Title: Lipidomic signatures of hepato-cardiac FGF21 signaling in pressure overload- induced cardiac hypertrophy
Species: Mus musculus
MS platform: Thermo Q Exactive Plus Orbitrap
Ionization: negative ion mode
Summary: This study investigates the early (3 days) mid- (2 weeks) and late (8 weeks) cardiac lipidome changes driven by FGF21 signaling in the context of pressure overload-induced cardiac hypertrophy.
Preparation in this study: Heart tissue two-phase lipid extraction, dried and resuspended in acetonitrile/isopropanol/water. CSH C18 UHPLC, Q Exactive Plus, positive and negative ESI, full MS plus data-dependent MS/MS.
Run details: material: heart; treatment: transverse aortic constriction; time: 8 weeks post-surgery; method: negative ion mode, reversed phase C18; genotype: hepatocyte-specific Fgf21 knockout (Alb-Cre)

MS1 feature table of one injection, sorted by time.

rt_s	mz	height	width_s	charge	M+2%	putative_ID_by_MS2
31	180.858	4.3e6	7	-	-
31	212.848	3.0e6	9	-	-
31	174.860	2.9e6	7	-	-
31	178.858	2.9e6	7	-	-
31	177.859	2.8e6	7	-	-
31	234.819	2.6e6	10	-	-
31	210.848	1.9e6	9	-	-
31	209.849	1.8e6	9	-	-
31	206.850	1.7e6	9	-	-
31	182.860	1.7e6	7	-	-
31	179.859	1.6e6	7	-	-
31	182.855	1.3e6	7	-	-
31	214.850	1.2e6	9	-	-
31	150.888	1.2e6	5	-	-
31	211.849	1.1e6	9	-	-
31	180.855	8.7e5	9	-	-
31	214.846	8.6e5	9	-	-
31	179.856	8.4e5	7	-	-
31	170.832	6.6e5	9	-	-
31	181.856	5.9e5	9	-	-
31	178.855	5.5e5	9	-	-
31	184.857	5.0e5	9	-	-
31	152.885	4.6e5	7	-	-
31	218.824	4.0e5	10	-	-
33	213.014	9.5e6	7	-	-
33	180.972	3.8e6	7	-	-
33	232.924	4.6e5	6	-	-
35	226.965	5.0e5	6	-	-
35	202.926	4.3e5	6	-	-
37	162.892	1.8e6	28	-	-
37	160.891	1.2e6	14	-	-
37	159.893	1.1e6	11	-	-
37	156.894	1.1e6	22	-	-
37	188.887	9.2e5	17	-	-
37	164.894	7.0e5	20	-	-
37	161.893	6.6e5	19	-	-
37	158.892	6.0e5	10	-	-
37	192.889	5.7e5	6	-	-
37	171.065	5.2e5	6	-	-
37	159.884	4.4e5	8	-	-
37	187.096	4.3e5	8	-	-
39	158.977	3.4e6	12	1	5
39	190.887	1.3e6	43	-	-
39	187.888	8.2e5	62	-	-
39	184.889	7.4e5	26	-	-
39	272.959	6.6e5	7	-	-
39	161.884	6.5e5	17	-	-
39	189.888	5.1e5	25	-	-
39	159.978	4.3e5	13	1	-
39	186.887	4.3e5	32	-	-
39	216.853	3.8e5	23	-	-
41	199.850	1.1e6	14	-	-
44	309.171	1.6e6	5	1	-	C17H25O5-
45	293.176	8.3e7	5	1	2
45	236.105	2.0e7	5	1	-
45	431.184	1.6e7	5	1	-
45	221.154	1.1e7	5	1	-
45	158.974	6.2e6	6	-	-
45	297.153	6.1e6	5	1	4
45	239.128	4.7e6	5	1	-
45	195.138	3.7e6	5	-	-
45	265.148	3.2e6	4	1	-
45	220.146	1.4e6	5	-	-
45	409.096	1.1e6	4	-	-
45	393.102	9.7e5	5	-	-
45	159.974	5.5e5	4	-	-
47	159.893	7.9e5	254	-	-
47	240.825	6.1e5	23	1	9
47	204.939	5.4e5	9	-	-
47	158.892	4.7e5	6	-	-
47	202.939	3.8e5	8	-	-
47	198.941	3.7e5	6	-	-
49	311.169	5.3e6	7	1	4
49	311.164	7.8e5	6	1	31
51	336.856	5.2e5	36	-	-
51	964.796	3.8e5	4	1	79
51	188.887	5.2e5	6	-	-
52	295.228	5.6e5	4	1	-
55	325.185	3.8e6	5	1	4
56	508.268	1.2e7	5	1	4
56	612.331	4.7e6	4	1	6	LPC 22:6, C30H50NO7P [M+HCOO]-
58	524.278	4.5e6	4	1	5	LPE 22:6, C27H44NO7P [M-H]-
58	588.331	1.5e6	5	1	-	LPC 20:4, C28H50NO7P [M+HCOO]-
58	271.228	3.8e5	5	1	-
60	564.331	7.1e6	6	1	5	LPC 18:2, C26H50NO7P [M+HCOO]-
60	552.274	7.6e5	3	1	-
60	156.894	5.3e5	17	-	-
60	500.279	5.3e5	3	1	-
61	339.200	2.6e6	6	1	4
61	188.887	4.6e5	12	-	-
62	422.328	5.6e5	4	1	-
62	476.278	4.2e5	6	1	-	LPE 18:2, C23H44NO7P [M-H]-
63	279.233	4.0e5	4	1	-
69	464.278	2.7e7	3	1	2
69	929.565	4.0e5	3	-	-	C44H87N2O14P2-
73	540.331	3.8e7	5	1	4
73	480.310	1.1e6	5	1	-
73	473.283	8.7e5	4	1	-	C28H42O4P-
73	1035.664	4.8e5	4	1	-
74	255.233	4.5e5	5	1	-
77	452.279	1.2e6	4	1	-	LPE 16:0, C21H44NO7P [M-H]-
77	566.347	1.7e6	9	1	5	LPC 18:1, C26H52NO7P [M+HCOO]-
79	188.887	4.6e5	118	-	-
87	554.347	1.7e6	5	1	5
87	436.284	4.5e5	4	1	-
92	184.889	4.1e5	13	-	-
102	568.362	2.6e7	5	1	5
102	508.341	6.5e5	4	1	-	C25H51NO7P-
107	480.310	2.3e6	4	1	4
115	507.150	6.0e5	4	-	-
115	156.894	5.2e5	93	-	-
115	504.151	4.2e5	4	-	-
115	501.152	3.9e5	4	-	-
123	582.378	4.5e5	5	1	6	LPC 19:0, C27H56NO7P [M+HCOO]-
125	464.315	5.2e5	5	1	-
134	184.889	4.0e5	29	-	-
146	465.304	4.3e5	5	1	-
149	596.394	5.9e5	6	1	8	LPC 20:0, C28H58NO7P [M+HCOO]-
158	441.204	5.7e5	5	1	-
162	246.824	1.0e6	64	-	-
162	244.823	7.3e5	63	-	-
162	358.178	5.1e5	4	1	-
167	199.850	1.6e6	9	-	-
167	258.901	8.5e5	7	-	-
167	198.864	6.3e5	7	-	-
169	200.858	6.4e6	7	-	-
169	158.974	5.5e6	6	1	3
169	473.221	5.0e6	5	1	-
169	457.227	4.6e6	5	1	-
169	535.181	4.6e6	5	1	37
169	242.906	3.7e6	7	1	5
169	532.182	3.4e6	5	-	-
169	529.183	3.1e6	5	1	51
169	533.180	3.1e6	5	-	-
169	534.182	2.2e6	5	-	-
169	325.185	1.9e6	8	1	4
169	311.169	1.6e6	11	1	5	C17H27O3S-
169	201.858	1.4e6	7	1	-
169	150.888	1.0e6	6	-	-
169	339.200	9.0e5	9	1	-
169	243.906	8.5e5	7	1	-
169	723.595	7.3e5	6	1	-
169	216.853	7.1e5	7	-	-
169	297.153	7.0e5	13	1	-
169	159.974	6.2e5	6	-	-
169	489.216	5.1e5	5	-	-
169	152.885	3.9e5	6	-	-
184	217.878	5.2e5	65	-	-
185	199.850	7.0e5	3	-	-
191	199.850	7.0e5	6	-	-
203	865.503	3.0e6	5	1	16
204	199.850	8.2e5	15	-	-
204	184.889	3.8e5	35	-	-
207	407.248	3.2e6	4	1	8
213	243.899	3.1e6	116	-	-
213	244.897	2.2e6	117	-	-
213	245.895	1.3e6	115	-	-
213	198.903	8.3e5	118	-	-
213	841.503	4.5e5	5	1	17	C48H75O10P [M-H]-
213	204.940	4.2e5	14	-	-
218	199.850	9.3e5	13	-	-
219	817.504	2.7e6	4	1	14	PG 40:8, C46H75O10P [M-H]-
227	184.889	3.8e5	13	-	-
231	187.888	4.5e5	123	-	-
236	204.940	4.0e5	28	-	-
238	769.503	6.3e5	6	1	13
242	217.878	4.6e5	24	-	-
242	896.546	4.1e5	5	1	17	PC 42:11, C50H78NO8P [M+HCOO]-
244	188.887	4.6e5	109	-	-
244	187.888	4.5e5	12	-	-
246	199.850	7.9e5	16	-	-
248	161.893	3.7e5	15	-	-
252	872.546	2.1e6	6	1	14	PC 40:9, C48H78NO8P [M+HCOO]-
254	244.823	7.5e5	123	-	-
254	245.824	4.4e5	123	-	-
254	333.857	3.9e5	125	-	-
255	156.894	5.9e5	99	-	-
255	808.493	4.2e5	5	1	14	PE 42:11, C47H72NO8P [M-H]-
256	187.888	4.4e5	11	-	-
256	857.519	4.2e5	5	1	13	PI 36:4, C45H79O13P [M-H]-
259	819.519	6.0e5	5	1	14	C46H77O10P [M-H]-
259	246.824	1.1e6	123	-	-
259	217.878	4.0e5	45	-	-
260	242.823	4.5e5	123	-	-
265	922.562	2.4e6	6	1	16	PC 44:12, C52H80NO8P [M+HCOO]-
266	784.493	4.8e6	5	1	13	PE 40:9, C45H72NO8P [M-H]-
266	844.514	7.0e5	7	1	16
266	204.940	4.7e5	21	-	-
268	199.850	8.4e5	16	-	-
268	240.825	6.9e5	123	-	-
269	848.546	1.6e6	7	1	14	PC 38:7, C46H78NO8P [M+HCOO]-
271	199.850	7.6e5	4	-	-
273	881.520	9.6e5	6	1	18	PI 38:6, C47H79O13P [M-H]-
273	336.856	6.4e5	123	-	-
273	334.856	4.1e5	125	-	-
274	822.530	1.6e6	7	1	-	PC 36:6, C44H76NO8P [M+HCOO]-
274	243.824	7.5e5	125	-	-
274	187.888	4.4e5	88	-	-
274	248.826	4.1e5	125	-	-
275	156.894	5.5e5	15	-	-
